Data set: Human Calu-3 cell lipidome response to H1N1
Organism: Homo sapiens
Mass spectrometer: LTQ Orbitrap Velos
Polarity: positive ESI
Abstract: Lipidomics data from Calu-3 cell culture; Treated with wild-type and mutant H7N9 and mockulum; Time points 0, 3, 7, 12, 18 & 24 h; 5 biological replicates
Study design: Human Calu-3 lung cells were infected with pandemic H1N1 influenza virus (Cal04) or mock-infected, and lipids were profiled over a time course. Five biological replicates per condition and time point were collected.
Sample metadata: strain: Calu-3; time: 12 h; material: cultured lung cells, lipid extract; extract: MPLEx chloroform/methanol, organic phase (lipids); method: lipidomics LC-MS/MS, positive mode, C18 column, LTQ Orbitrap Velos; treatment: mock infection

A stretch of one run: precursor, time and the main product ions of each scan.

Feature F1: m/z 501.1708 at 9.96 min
         m/e     Relative
    484.3989          999
    483.2198          593
    492.8038          129
    416.0741          110
    441.1882          106
    360.3463           99
    353.0834           91
    465.7503           75
    445.3486           71
    457.1037           69
    438.5226           69
    485.5101           61
    466.4280           57
    313.1642           57
    442.9335           44
    345.2405           42
    456.0807           40
    303.1999           40
    383.2284           38
    489.6927           38
    419.1333           38
    459.6817           38
    372.2094           37
    375.0039           31

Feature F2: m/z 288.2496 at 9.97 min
         m/e     Relative
    106.0848          999
    288.2491          540
    227.1970          330
    178.0681          107
    270.2386           40
    177.0648           33

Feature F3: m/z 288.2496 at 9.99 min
         m/e     Relative
    106.0397          999
    227.1476          349
    270.2109          196
     88.1079          120
    271.1638           72
    226.2886           43

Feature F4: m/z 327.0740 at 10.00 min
         m/e     Relative
    327.0734          999
    105.0322          220
    249.0875          103
     98.9830           44
     91.0531           37
    207.1139           31
    233.0328           29
    129.0681           26
    171.0416           25
    153.0676           17
    251.0428           13
    205.0978           11
    229.0972            9
    174.9899            8
    266.9832            8
    309.1240            7

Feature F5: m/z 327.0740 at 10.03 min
         m/e     Relative
    207.1426          999
    250.9484          530
    104.9794          526
    205.0533          418
    249.1514          306
    309.1865          203
    253.2072          101
    267.0989           98
    129.0826           77
    175.0224           57
    235.2290           43
    310.0449           39
    299.1620           37
    284.8557           35
    223.0269           34
    283.2834           31

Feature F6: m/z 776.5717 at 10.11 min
         m/e     Relative
    591.7329          999
    758.6969          398
    741.7772          212
    759.4999          181
    732.3883          173
    740.9871          133
    440.3775          115
    608.9621           89
    727.9629           80
    411.1324           79
    560.0292           76
    493.4521           75
    604.3275           67
    509.9953           66
    745.1248           58
    748.6390           58
    494.2701           58
    602.5076           55
    719.2102           55
    691.4500           49
    687.3959           46
    392.0894           46
    558.2897           46
    716.0450           44
    490.5417           41
    664.0903           35
    678.8134           34
    622.3275           33
    497.1415           33

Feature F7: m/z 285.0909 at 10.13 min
         m/e     Relative
    267.2194          999
    239.2600          672
    225.0028          416
    243.0229          371
    241.1108          363
    113.0510          322
    257.2700          319
    229.1149          271
    223.1188          175
    143.1089          147
    226.0027          135
    248.2450          115
    221.2642          108
    268.0519          107
    253.8844          102
    227.0266          102
    253.1933          100
    191.1725           93
    181.0826           77
    173.0253           76
    203.0471           75
    231.2582           72
    211.0777           58
    240.2128           57
    145.0933           53
    155.0719           49
    258.1898           47
    224.0909           46
    252.1717           45
    187.1786           40
    242.2326           37

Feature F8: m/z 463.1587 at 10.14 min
         m/e     Relative
    407.0961          999
    351.0344          317
    275.0042          225
    463.1569          204

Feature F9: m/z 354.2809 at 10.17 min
         m/e     Relative
    103.0393          999
    175.0662          978
    337.2312          487
    336.3396           95

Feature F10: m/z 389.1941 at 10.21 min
         m/e     Relative
    333.0970          999
    332.1100          308
    222.0355          137
    220.9892           65

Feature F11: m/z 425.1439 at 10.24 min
         m/e     Relative
    407.2261          999
    408.2914          403
    389.2199          333
    365.1970          250
    367.3858          174
    337.1734          145
    325.2442          125
    351.3240          120
    382.9178          107
    196.9829          104
    381.0271           98
    267.2722           95
    379.3280           93
    366.2782           93
    363.2286           90
    358.2261           86
    261.0482           82
    362.1218           81
    252.1948           73
    313.1683           69
    301.3155           68
    395.1134           67
    211.1419           67
    219.1604           66
    137.1625           63
    265.2094           63
    259.2999           60
    271.2332           60
    380.1501           59
    385.2610           58
    393.2546           58
    179.1510           57
    263.0557           57
    269.1248           55
    341.0407           54
    188.1084           54

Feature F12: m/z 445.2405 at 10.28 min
         m/e     Relative
    429.1239          999
    436.8350          362
    415.0427          314
    385.0359          283
    427.2377          250
    333.1144          245
    430.0057          222
    238.1235          153
    383.0967          142
    409.2462          125
    297.9428          119
    403.0672          106
    329.2765          103
    381.9120          100
    399.4883           95
    177.0910           94
    361.1548           93
    311.3226           92
    386.0176           85
    403.9753           80
    111.0679           77
    401.3748           75
    265.1536           65
    389.0742           64
    275.9931           63
    301.3742           63
    413.2796           63
    318.8680           47
    341.0277           39
    357.2208           36

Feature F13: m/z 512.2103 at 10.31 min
         m/e     Relative
    495.2358          999
    494.2326          334
    503.5429          163
    467.3371          130
    449.0086           90
    496.1632           64
    338.1436           54
    424.9020           53
    454.0204           41
    468.2948           37
    383.0015           36
    480.1487           35
    477.0179           35
    406.7215           33
    369.1434           32
    452.1702           31

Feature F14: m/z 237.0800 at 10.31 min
         m/e     Relative
    195.0333          999
    116.9666          843
    134.9768          113
    227.9222           46
    152.9871           33

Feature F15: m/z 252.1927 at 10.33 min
         m/e     Relative
    252.1922          999
    152.1048          223
    138.1258          136
    234.1816          122
    100.1108           83
    153.0889           43
    134.0946           31
    170.1151           31
    135.0785           31
    229.9204           30
    107.0840           22
    166.1569           17
     93.0686           17
    109.0634           15
    108.0793           13
    112.1107           13
    127.0734           10
     98.0954           10
    239.9163            7
    126.1256            7

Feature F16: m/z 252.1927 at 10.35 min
         m/e     Relative
    100.0708          999
    234.1781          641
    153.1213          171
    235.0941          108
    152.1467          107
    224.2287           79
    195.1415           75
    138.0533           65
    192.0320           59
    208.0919           57
    135.1034           52
    206.0982           49
    170.1301           30

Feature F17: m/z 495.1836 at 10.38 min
         m/e     Relative
    439.1216          999
    369.1771          942
    495.1828          794
    313.1154          545
    181.0233          290
    283.1054          177
    127.0136          112
    179.0443          111
    195.0388          107
    209.0540           82
    383.0597           61
    227.0432           60
    257.0539           32

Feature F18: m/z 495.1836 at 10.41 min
         m/e     Relative
    439.1281          999
    369.2103          164
    478.2626           83
    440.2319           38

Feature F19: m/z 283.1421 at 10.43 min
         m/e     Relative
    283.1419          999
    227.0797          170
    265.2119           12
    109.0994            9
    135.1147            6
    133.0847            6
     95.0844            6
    123.1154            6
     97.1003            5
    191.0209            5

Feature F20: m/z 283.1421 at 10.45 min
         m/e     Relative
    265.1998          999
    227.0583          261
    247.2856          118
    133.0499           99
    237.2160           93
    241.1137           88
    266.2277           76
    209.0070           71
    177.1957           57
    251.1904           50
    255.2216           49
    223.1425           44
    199.0780           43
    135.1725           33

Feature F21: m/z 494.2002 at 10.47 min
         m/e     Relative
    477.2061          999
    439.1183          257
    476.3065          146
    438.2263           78
    449.3393           62
    436.2474           57
    433.3904           45
    485.5119           40
    369.3111           39
    452.1655           36

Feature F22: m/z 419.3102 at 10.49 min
         m/e     Relative
    275.0825          999
    127.0486          533
    293.1019          350
    401.2820          319
    148.9833          148
    377.6537           80
    402.3123           79
    391.7003           77
    358.9743           75
    376.2434           68
    345.0742           58
    361.0495           50
    286.2034           46
    375.1214           45
     71.0672           39
    357.3364           38
    384.2132           36
    273.1271           34
    303.2203           34
    359.9587           34
    307.1432           31

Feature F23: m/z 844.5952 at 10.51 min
         m/e     Relative
    659.6575          999
    757.8226           73
    562.5015           56
    826.7627           51
    825.0001           48
    507.9044           48
    813.1012           45
    564.2316           43
    800.2792           41
    807.9264           40
    800.9888           38
    688.2118           34
    756.9341           32

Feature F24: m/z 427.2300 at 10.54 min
         m/e     Relative
    269.1814          999
    287.2072          241
    409.2441          146
    128.9921          128
    338.2940           88
    410.2643           54

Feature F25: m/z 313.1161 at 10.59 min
         m/e     Relative
    256.9795          999
     83.0457          301
    174.9011          236
    295.2298          189
    205.0539          113
    227.0218          110
    253.1317          109
    267.2154           81
    193.0645           71
    271.2189           61
    283.0565           58
    239.1917           37
    183.1131           35
    243.0418           33

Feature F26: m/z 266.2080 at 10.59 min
         m/e     Relative
    266.2076          999
    166.1203          181
    138.1258          171
    248.1974          126
    224.9756           67
    223.9749           66
    184.1304           36
    100.1108           27
    141.0891           18
    108.0794           18
    167.1043           16
    149.0940           12
    148.1100           12
    125.0944           10
    166.1572           10
    105.0322            9
     98.0952            8
    106.0354            7
    101.0584            6
     99.0791            6

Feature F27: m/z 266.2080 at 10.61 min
         m/e     Relative
    248.1555          999
    167.0523          566
    100.1104          564
     85.0675          206
    121.0707          191
     98.1200          164
    166.0759          146
    138.1257           91
    249.0629           60
    139.0890           52
    224.1356           31

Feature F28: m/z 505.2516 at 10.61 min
         m/e     Relative
    447.1995          999
    108.0430          203
    425.1667          102
    353.1818           72

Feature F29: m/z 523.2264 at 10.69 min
         m/e     Relative
    505.1066          999
    465.2636          397
    506.0817          293
    463.1216          201
    385.2942          146
    479.2045          138
    438.4036           84
    201.0880           77
    487.0600           73
    514.5378           73
    424.1296           70
    376.4078           67
    449.1662           64
    464.1277           62
    461.4045           62
    343.1393           61
    338.3803           55
    481.4486           55
    446.3188           47
    478.4538           45
    480.8346           45
    467.2723           40
    491.3196           39
    479.8933           38
    280.9973           38
    460.1458           38
    313.2837           37
    393.3663           35
    431.3937           35
    512.0590           35
    405.4508           34
    403.1575           32
    226.2101           31
    425.3119           30

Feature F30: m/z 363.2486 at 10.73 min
         m/e     Relative
    247.0341          999
    148.9506          227
    345.1699          222
    265.1112          118
    303.0085           94
    195.1780           65
    321.1792           64
    319.1218           47
    346.3010           38
    233.1893           34
    305.2386           32
    257.1874           31
    241.1375           31

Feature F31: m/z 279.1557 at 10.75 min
         m/e     Relative
    205.0229          999
    261.2699          752
    167.0330          254
    148.9722          222
    243.2171          190
    223.1295          167
    233.2282          112
    219.1417          101
    206.8668           65
    203.2165           63
    141.1388           57
    247.0881           54
    235.0981           53
    181.1588           48
    201.0658           38
    121.0869           37
    236.2661           36
    217.2623           36
    215.1545           33
    183.1430           33
    237.1338           32
    125.1238           32
    159.1026           31

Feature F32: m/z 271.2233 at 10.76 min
         m/e     Relative
    231.9183          999
    168.0043          417
    241.9137          265
    229.9207          125
    230.9245          121
    181.0306           96
    240.2291           67
    213.9074           61
    193.0198           55
    228.0905           47
    196.0105           32
    240.9205           31

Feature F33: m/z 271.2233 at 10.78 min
         m/e     Relative
    253.1101          999
    254.1130          325
    235.2966          254
    240.1660          193
    211.1518          170
    243.1660          124
    215.2126          108
    213.2135          105
    127.0146           75
    199.2037           60
    205.0939           58
     91.0916           51
    217.2518           44
    159.1868           42
    225.1227           42
    155.1333           41
    236.1528           40
    227.1816           39
    103.0781           38
    183.1829           37
    173.0143           34
    113.0010           33
    197.0961           32
    141.1285           31

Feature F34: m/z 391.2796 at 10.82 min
         m/e     Relative
    279.0920          999
    148.9272          766
    260.9773          282
    113.0800          208
    166.9778          153
    373.1792           76

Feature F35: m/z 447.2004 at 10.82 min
         m/e     Relative
    447.1997          999
    353.1827          280
    391.1379          164
    165.0287           27
    297.1210           26
    407.7828           16
    241.0588           13
    163.0494           12
    358.8941            9

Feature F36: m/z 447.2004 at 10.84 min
         m/e     Relative
    391.1129          999
    353.1732          705
    335.2035           38
    429.3454           38
    297.1086           37
    141.0884           34
    431.1644           33
    289.1601           31

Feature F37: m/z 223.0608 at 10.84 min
         m/e     Relative
    223.0604          999
    105.0321          628
    207.0291          550
    209.0084          386
    145.0627          147
    164.9550           86
    205.0978           75
    181.0983           67
    117.0679           35
    196.9635           31
    121.0992           26
    179.0822           24
    205.1548           20

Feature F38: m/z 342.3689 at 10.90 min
         m/e     Relative
    325.1455          999
    324.0851          897
    297.2184          747
    298.1273          346
    222.1063          194
    256.9679          129
    299.0905          115
    278.9286          108
    221.2573          104
    286.0008          101
    301.0714          100
    267.0783           94
    326.2202           92
    282.0540           87
    263.1441           84
    269.1652           81
    268.1107           68
    184.1677           64
    285.0665           61
    313.2423           60
    205.0670           59
    296.1210           56
    243.9427           52
    186.1676           50
    248.1007           50
    238.1933           41
    198.8821           40
    175.0439           39
    105.0989           38
    316.2571           38
    185.0872           36
    136.0972           33
    287.0172           32
    278.1000           32

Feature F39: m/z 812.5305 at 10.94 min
         m/e     Relative
    627.5691          999
    725.4827          930
    207.9981          854
    605.7252          698
    714.5997          490
    794.3688          109
    752.2549           91
    795.1100           79
    645.9247           63
    727.5043           62
    528.5148           59
    548.4041           58
    726.1361           54
    454.4162           52
    796.4891           42
    750.2903           40
    777.5126           37
    424.3669           37
    739.1488           37
    780.9723           36
    575.8063           35
    768.2919           32
    546.2882           32
    787.1405           30

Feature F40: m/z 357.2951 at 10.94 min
         m/e     Relative
    316.8538          999
    267.9640          291
    240.2288          261
    227.9222          210
    326.8489          177
    115.0374          133
    105.0322           76
    237.9176           64
    298.8427           50
    317.8570           42
    276.8115           39
     91.0531           36
    287.0029           34
